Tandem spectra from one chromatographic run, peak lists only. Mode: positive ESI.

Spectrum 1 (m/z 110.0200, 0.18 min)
Intense (> 30 %) | 87.004
Moderate (10–30 %) | 72.938 90.948 96.010
Faint (≤ 10 %) | 52.006 67.055 77.999

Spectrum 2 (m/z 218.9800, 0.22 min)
Intense (> 30 %) | 218.984
Moderate (10–30 %) | 190.989 200.973
Faint (≤ 10 %) | 84.960 116.988 134.999 153.010 162.994 172.978 182.961 191.990 201.974

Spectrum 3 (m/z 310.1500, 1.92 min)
Intense (> 30 %) | 146.027 310.147
Moderate (10–30 %) | 100.022
Faint (≤ 10 %) | 86.967 105.000

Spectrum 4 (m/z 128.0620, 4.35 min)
Intense (> 30 %) | 128.062
Faint (≤ 10 %) | 55.935 82.065 88.969

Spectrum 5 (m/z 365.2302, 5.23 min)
Intense (> 30 %) | 365.229
Faint (≤ 10 %) | 198.866

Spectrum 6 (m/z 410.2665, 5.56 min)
Intense (> 30 %) | 410.267
Moderate (10–30 %) | 95.085 109.101
Faint (≤ 10 %) | 55.996 147.117 150.044 193.846 295.685 331.657

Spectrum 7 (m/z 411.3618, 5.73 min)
Intense (> 30 %) | 81.070 91.912 109.101 145.101 253.228 335.145 367.133 407.166 409.181

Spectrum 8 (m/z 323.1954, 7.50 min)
Intense (> 30 %) | 323.194
Moderate (10–30 %) | 288.682 291.184
Faint (≤ 10 %) | 305.374

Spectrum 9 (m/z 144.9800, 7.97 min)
Intense (> 30 %) | 121.966
Moderate (10–30 %) | 62.929 103.956
Faint (≤ 10 %) | 144.982

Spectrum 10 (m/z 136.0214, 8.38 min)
Intense (> 30 %) | 136.022
Moderate (10–30 %) | 94.900
Faint (≤ 10 %) | 79.055 91.054 93.070 107.086 109.076

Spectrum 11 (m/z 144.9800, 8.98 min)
Intense (> 30 %) | 121.966
Moderate (10–30 %) | 62.929 103.956
Faint (≤ 10 %) | 144.982

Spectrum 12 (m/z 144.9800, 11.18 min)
Intense (> 30 %) | 121.966
Moderate (10–30 %) | 62.929 103.955
Faint (≤ 10 %) | 54.929

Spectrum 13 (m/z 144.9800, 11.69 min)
Intense (> 30 %) | 121.966
Moderate (10–30 %) | 62.929 103.955
Faint (≤ 10 %) | 118.954

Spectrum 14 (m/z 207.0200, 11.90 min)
Intense (> 30 %) | 115.964 133.975
Moderate (10–30 %) | 184.001
Faint (≤ 10 %) | 83.060 107.061 116.972 124.087 138.980 142.975 148.087 156.991 165.113 165.991 166.098

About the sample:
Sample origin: Mus musculus
Mass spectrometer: Q Exactive
Preparation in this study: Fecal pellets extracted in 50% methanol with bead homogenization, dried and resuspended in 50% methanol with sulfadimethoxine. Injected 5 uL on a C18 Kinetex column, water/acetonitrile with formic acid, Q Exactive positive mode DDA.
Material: feces
Strain: C57BL/6N
Social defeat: SHC
Method: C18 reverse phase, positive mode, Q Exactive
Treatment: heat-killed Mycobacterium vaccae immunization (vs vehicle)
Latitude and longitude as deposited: 40.10 N, 107.25 W
Setting: chronic disruption of rhythms
Time: day -1
Project: ONR Primary - Stool
